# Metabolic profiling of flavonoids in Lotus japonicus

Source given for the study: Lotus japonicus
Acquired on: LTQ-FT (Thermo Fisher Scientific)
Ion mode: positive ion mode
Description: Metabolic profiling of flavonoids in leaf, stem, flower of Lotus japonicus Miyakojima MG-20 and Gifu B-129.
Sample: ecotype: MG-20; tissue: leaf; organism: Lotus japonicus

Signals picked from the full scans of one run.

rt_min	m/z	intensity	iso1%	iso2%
28.56	1296.491	3.9e5	-	-
28.58	1123.630	3.6e5	-	-
28.58	1134.556	2.9e5	-	-
28.63	224.186	1.2e5	-	-
28.66	1123.641	3.2e5	-	-
28.67	609.266	1.3e5	-	-
28.67	1296.721	9.4e4	-	-
28.71	1123.647	3.4e5	-	-
28.77	779.200	3.0e5	-	-
28.80	609.300	2.1e5	-	-
28.80	779.179	1.9e5	-	-
28.86	1123.647	3.3e5	-	-
28.89	235.181	1.8e5	-	-
28.89	609.267	1.3e5	-	-
28.91	1123.631	3.7e5	-	-
28.98	757.218	3.6e6	37	9
28.98	378.610	3.4e5	32	-
28.98	378.606	1.7e5	66	-
28.99	1123.646	4.5e5	-	-
28.99	1154.298	9.8e4	80	-
29.00	378.036	1.5e5	-	-
29.01	776.192	2.0e5	32	-
29.01	758.204	1.3e5	-	-
29.04	779.200	3.5e5	38	8
29.04	776.693	1.3e5	20	-
29.08	779.177	1.8e5	-	-
29.16	1123.639	5.4e5	-	-
29.16	1124.667	3.3e5	-	-
29.24	908.214	1.3e5	-	-
29.24	908.242	3.0e5	37	11
29.26	886.260	3.3e5	40	13
29.27	909.222	9.5e4	-	-
29.30	271.187	1.9e5	-	-
29.33	609.269	1.6e5	-	-
29.35	1123.632	4.1e5	-	-
29.49	1123.731	4.4e5	-	-
29.52	235.182	1.9e5	-	-
29.53	908.221	1.6e5	-	-
29.54	909.245	1.2e5	-	-
29.56	908.204	2.1e5	-	-
29.57	886.260	4.4e5	45	13
29.57	908.242	2.9e5	-	-
29.58	908.218	1.6e5	56	5
29.63	1123.644	5.2e5	-	-
29.63	928.521	2.7e5	-	-
29.63	1299.326	1.1e5	-	-
29.63	928.378	1.7e5	18	-
29.63	928.664	1.1e5	-	-
29.64	1299.675	1.3e5	-	-
29.65	928.235	1.3e5	-	-
29.65	1082.774	1.2e5	102	-
29.67	609.269	1.4e5	-	-
29.71	1082.941	2.0e5	-	-
29.71	377.146	1.3e5	-	-
29.71	829.239	1.9e5	44	12
29.72	928.486	1.2e5	-	-
29.72	235.179	1.1e5	-	-
29.72	1299.123	1.0e5	-	-
29.80	609.270	1.2e5	-	-
29.89	1123.647	5.3e5	-	-
29.95	829.239	3.3e5	39	10
29.95	851.221	1.1e5	43	9
29.96	1123.641	4.6e5	-	-
29.96	271.189	2.2e5	-	-
30.11	1123.630	5.4e5	-	-
30.11	609.265	1.8e5	-	-
30.14	609.259	1.9e5	-	-
30.22	271.188	1.8e5	-	-
30.33	1124.752	3.2e5	-	-
30.36	1123.641	4.1e5	-	-
30.36	609.270	1.7e5	-	-
30.49	609.265	1.7e5	-	-
30.54	1123.607	4.6e5	-	-
30.54	271.187	1.8e5	-	-
30.65	1123.642	5.5e5	-	-
30.77	749.173	1.1e5	-	-
30.80	1123.645	5.5e5	-	-
30.85	609.271	1.5e5	5	-
30.93	406.243	1.2e5	18	-
30.95	727.208	8.4e5	35	8
30.95	749.190	1.5e5	33	9
31.00	843.255	1.2e5	45	15
31.01	810.395	9.6e4	-	-
31.04	1123.639	3.7e5	-	-
31.05	609.271	1.8e5	-	-
31.13	271.185	1.6e5	-	-
31.33	609.270	1.8e5	-	-
31.40	843.255	1.4e5	40	11
31.41	224.188	1.4e5	-	-
31.43	609.271	1.8e5	3	-
31.48	271.188	1.4e5	-	-
31.49	609.273	1.8e5	-	-
31.51	1123.643	4.2e5	-	-
31.55	235.181	1.6e5	-	-
31.55	609.266	1.5e5	-	-
31.63	609.265	1.8e5	-	-
31.63	235.180	1.7e5	-	-
31.73	271.188	1.8e5	-	-
31.77	1123.642	6.3e5	-	-
31.84	1125.652	1.1e5	-	-
